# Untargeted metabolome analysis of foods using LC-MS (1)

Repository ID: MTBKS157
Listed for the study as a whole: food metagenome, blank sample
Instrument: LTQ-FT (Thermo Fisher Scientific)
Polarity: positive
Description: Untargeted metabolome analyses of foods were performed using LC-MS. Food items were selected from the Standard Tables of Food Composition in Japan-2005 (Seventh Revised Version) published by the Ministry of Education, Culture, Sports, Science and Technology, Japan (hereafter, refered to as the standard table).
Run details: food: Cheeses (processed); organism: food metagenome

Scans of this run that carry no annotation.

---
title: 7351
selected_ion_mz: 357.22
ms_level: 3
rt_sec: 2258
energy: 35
m_z: [226.0251, 340.2783, 260.1523, 339.2769, 198.1618]
intensity: [100, 29, 8, 8, 4]

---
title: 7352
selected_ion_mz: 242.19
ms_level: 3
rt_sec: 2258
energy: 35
m_z: [196.2002, 82.9398, 223.9775]
intensity: [100, 11, 6]

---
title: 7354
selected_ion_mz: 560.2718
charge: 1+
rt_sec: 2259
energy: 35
m_z: [392.1754, 245.1234, 316.1918, 542.2786, 489.2518, 413.2732]
intensity: [100, 66, 23, 9, 5, 5]

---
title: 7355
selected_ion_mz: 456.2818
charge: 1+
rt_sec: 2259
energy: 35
m_z: [357.2694, 242.1503, 243.1307, 260.1313, 325.2277, 197.0625, 438.2281, 307.1936, 343.2896, 226.1446, 410.2766]
intensity: [100, 66, 41, 37, 25, 17, 16, 6, 6, 5, 4]

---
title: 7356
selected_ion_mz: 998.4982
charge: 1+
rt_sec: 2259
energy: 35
m_z: [981.6960, 866.4642, 981.0704, 710.4217, 630.4294, 848.4596, 963.5402, 838.5695, 609.3224, 597.3894, 767.4005, 498.3053, 510.3247, 613.5568]
intensity: [100, 82, 45, 41, 19, 11, 9, 8, 7, 7, 7, 6, 5, 4]

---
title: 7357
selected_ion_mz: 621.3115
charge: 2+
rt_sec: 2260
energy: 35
m_z: [979.5352, 980.5444, 263.1284, 499.5893, 612.7929, 563.8780, 842.5088, 641.4868, 490.4255, 547.8854, 564.5839, 577.2153, 756.5831, 735.6165, 601.2194, 538.9636, 961.4666, 603.8102, 382.3660, 962.5184, 951.5861, 400.1825]
intensity: [100, 40, 28, 22, 22, 20, 14, 14, 11, 10, 10, 9, 8, 7, 7, 6, 6, 6, 6, 6, 6, 5]

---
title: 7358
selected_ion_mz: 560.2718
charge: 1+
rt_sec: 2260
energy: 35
m_z: [392.2499, 245.0945, 316.1617, 393.2219, 542.3049, 246.1634, 317.2502, 543.3151, 489.3582]
intensity: [100, 66, 22, 20, 10, 7, 5, 4, 4]

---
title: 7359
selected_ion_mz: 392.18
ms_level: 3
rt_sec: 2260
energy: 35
m_z: [245.0761, 217.1067, 374.2295]
intensity: [100, 17, 4]

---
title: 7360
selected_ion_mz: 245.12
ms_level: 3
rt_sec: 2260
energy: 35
m_z: [148.0309, 217.1904, 227.1537, 69.9228, 199.1614]
intensity: [100, 72, 47, 10, 8]

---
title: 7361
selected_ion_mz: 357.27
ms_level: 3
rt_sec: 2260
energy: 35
m_z: [226.0323, 340.3250, 339.1483, 260.1373]
intensity: [100, 27, 9, 5]

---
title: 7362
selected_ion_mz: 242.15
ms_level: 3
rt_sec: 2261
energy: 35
m_z: [196.0867, 82.8215, 128.9776, 223.9941]
intensity: [100, 14, 5, 4]

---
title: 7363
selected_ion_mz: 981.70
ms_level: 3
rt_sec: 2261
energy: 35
m_z: [963.5764, 710.5157, 613.3314, 866.5532, 852.5801, 945.4812, 953.6033, 825.5408, 597.3818, 510.2249, 692.5115, 609.2113, 882.4268, 453.1509, 767.6141, 936.5051, 484.3787, 498.3192, 594.9749, 682.5353, 640.4838, 708.4899]
intensity: [100, 69, 64, 28, 22, 22, 19, 17, 16, 16, 14, 12, 11, 10, 10, 10, 10, 10, 9, 9, 9, 8]

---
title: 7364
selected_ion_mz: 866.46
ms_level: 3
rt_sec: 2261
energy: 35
m_z: [848.5204, 838.5161, 737.5369, 609.3358, 510.2964, 525.3714, 498.4423, 581.3250, 638.4071, 369.2557, 753.2892, 627.3196, 676.3516, 818.5820, 452.9327, 821.5627, 470.2496, 396.2302, 790.4086, 509.5939, 830.2896, 710.4653]
intensity: [100, 57, 43, 40, 27, 21, 18, 18, 17, 13, 13, 11, 9, 9, 8, 7, 7, 7, 6, 6, 6, 6]

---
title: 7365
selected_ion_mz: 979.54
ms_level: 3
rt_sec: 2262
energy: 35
m_z: [961.6041, 735.5128, 951.6915, 962.5591, 824.5313, 864.5334, 851.5419, 494.3391, 866.5833, 605.4266, 720.4764, 846.6629, 842.5976, 806.9919, 848.3528, 707.8290, 622.6417, 828.7083, 900.6817, 892.4752, 863.8664, 729.5582]
intensity: [100, 87, 80, 58, 41, 35, 21, 21, 18, 17, 14, 14, 12, 12, 12, 11, 9, 9, 9, 8, 8, 8]

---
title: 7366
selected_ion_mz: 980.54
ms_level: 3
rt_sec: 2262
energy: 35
m_z: [736.5257, 962.6541, 865.7535, 963.5554, 825.5771, 961.6169, 494.4438, 864.9012, 952.5830, 720.4810, 945.3481, 951.7031, 843.5898, 852.6912, 605.2797, 846.9164, 842.4974, 602.9032, 478.3328, 486.3167, 729.7029, 739.3891]
intensity: [100, 95, 70, 59, 58, 47, 40, 38, 34, 28, 25, 25, 23, 23, 22, 21, 20, 18, 17, 15, 15, 13]

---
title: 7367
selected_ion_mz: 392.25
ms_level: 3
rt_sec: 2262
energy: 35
m_z: [245.0518, 217.1397, 374.1531, 148.0096]
intensity: [100, 16, 7, 4]

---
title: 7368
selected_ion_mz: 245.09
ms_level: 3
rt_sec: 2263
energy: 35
m_z: [147.9894, 227.1481, 217.0702, 70.0454, 198.9304]
intensity: [100, 97, 69, 16, 16]

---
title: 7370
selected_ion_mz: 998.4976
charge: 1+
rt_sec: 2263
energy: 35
m_z: [981.4188, 866.4708, 710.3721, 630.4580, 848.5509, 767.4462, 609.3585, 597.3555, 498.4138, 963.6217]
intensity: [100, 50, 28, 13, 7, 5, 5, 5, 4, 4]

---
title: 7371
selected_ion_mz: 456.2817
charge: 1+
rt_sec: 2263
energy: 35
m_z: [357.2574, 242.1633, 243.1489, 260.1824, 325.1500, 438.2418, 197.1265, 410.3761, 343.2867, 390.7854, 307.2945, 226.1632, 225.1331]
intensity: [100, 55, 39, 32, 22, 17, 13, 8, 7, 6, 5, 5, 5]

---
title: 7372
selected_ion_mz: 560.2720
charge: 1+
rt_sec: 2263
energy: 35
m_z: [392.2834, 245.1005, 316.1917, 542.2551, 413.2059]
intensity: [100, 60, 26, 11, 4]

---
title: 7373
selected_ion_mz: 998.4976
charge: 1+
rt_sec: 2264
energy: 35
m_z: [981.4470, 866.5000, 982.4929, 710.4382, 867.5020, 630.3605, 711.4245, 848.4814, 767.4230, 609.3541, 613.4221, 498.2834, 631.4458, 838.5074, 597.3728, 963.4906]
intensity: [100, 57, 51, 31, 26, 18, 11, 6, 6, 6, 5, 5, 5, 5, 5, 5]

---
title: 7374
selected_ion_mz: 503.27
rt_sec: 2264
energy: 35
m_z: [243.0790, 372.1590, 261.0522, 485.2274, 197.0524, 465.4892, 225.0610, 435.4612, 491.8329, 390.2354, 492.7918]
intensity: [100, 86, 65, 46, 11, 5, 5, 5, 4, 4, 4]

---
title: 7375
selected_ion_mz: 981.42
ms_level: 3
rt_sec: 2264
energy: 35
m_z: [963.5022, 710.4835, 613.5398, 866.5657, 953.5497, 612.9113, 753.4501, 609.2253, 510.2673, 945.5568, 484.1514, 868.3633, 640.2411, 735.5366, 807.4886, 498.4286, 882.3372, 597.3008, 425.0468, 852.3989, 825.4097, 581.4463]
intensity: [100, 74, 31, 26, 22, 18, 17, 16, 16, 15, 13, 12, 12, 11, 10, 10, 10, 9, 9, 8, 8, 7]

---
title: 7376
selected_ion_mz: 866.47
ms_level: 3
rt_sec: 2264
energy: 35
m_z: [848.3888, 838.4924, 737.5209, 510.3174, 609.2544, 525.3340, 498.3144, 753.4156, 396.3279, 638.5007, 820.9877, 830.5583, 453.1656, 676.4634, 627.3438, 470.3212, 764.4498, 767.5414, 507.2386, 497.3243, 581.1438, 790.4614]
intensity: [100, 52, 42, 33, 32, 28, 26, 25, 22, 16, 16, 14, 11, 10, 10, 9, 9, 8, 8, 8, 7, 7]

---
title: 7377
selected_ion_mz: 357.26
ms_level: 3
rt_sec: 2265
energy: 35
m_z: [226.0833, 340.2702, 260.1865, 339.2934]
intensity: [100, 27, 7, 6]

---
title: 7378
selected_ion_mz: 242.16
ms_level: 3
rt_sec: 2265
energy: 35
m_z: [196.0828, 83.0339, 128.9634]
intensity: [100, 9, 5]

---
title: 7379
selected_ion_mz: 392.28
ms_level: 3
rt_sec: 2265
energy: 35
m_z: [245.1499, 217.0283, 374.3098]
intensity: [100, 16, 6]

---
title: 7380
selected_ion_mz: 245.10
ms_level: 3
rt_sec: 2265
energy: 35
m_z: [147.9923, 217.1781, 227.1714, 69.9947, 165.0718, 198.8901, 129.8261]
intensity: [100, 100, 87, 22, 6, 5, 5]

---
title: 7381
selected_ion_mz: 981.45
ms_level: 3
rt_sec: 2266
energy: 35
m_z: [963.4617, 710.3425, 613.4132, 866.3370, 953.4685, 609.2932, 825.5581, 581.2188, 640.4517, 945.6493, 852.5715, 498.2807, 882.5377, 964.6187, 453.1553, 484.3544, 597.4329, 824.3353, 682.5890, 868.5197, 735.5247, 510.3241]
intensity: [100, 61, 51, 31, 25, 22, 22, 17, 14, 13, 12, 12, 12, 11, 10, 10, 9, 9, 9, 9, 8, 8]

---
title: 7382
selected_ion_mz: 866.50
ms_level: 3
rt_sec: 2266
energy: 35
m_z: [848.5263, 838.5798, 510.1913, 737.4871, 609.3023, 581.1491, 525.3058, 753.5210, 498.2981, 638.3279, 369.2303, 790.5679, 764.3196, 396.3071, 749.5657, 821.3723, 734.8521, 627.4968, 830.4843, 424.9967, 640.4969, 470.2677]
intensity: [100, 58, 45, 37, 30, 25, 23, 22, 19, 16, 13, 12, 11, 9, 7, 7, 6, 6, 6, 6, 5, 5]
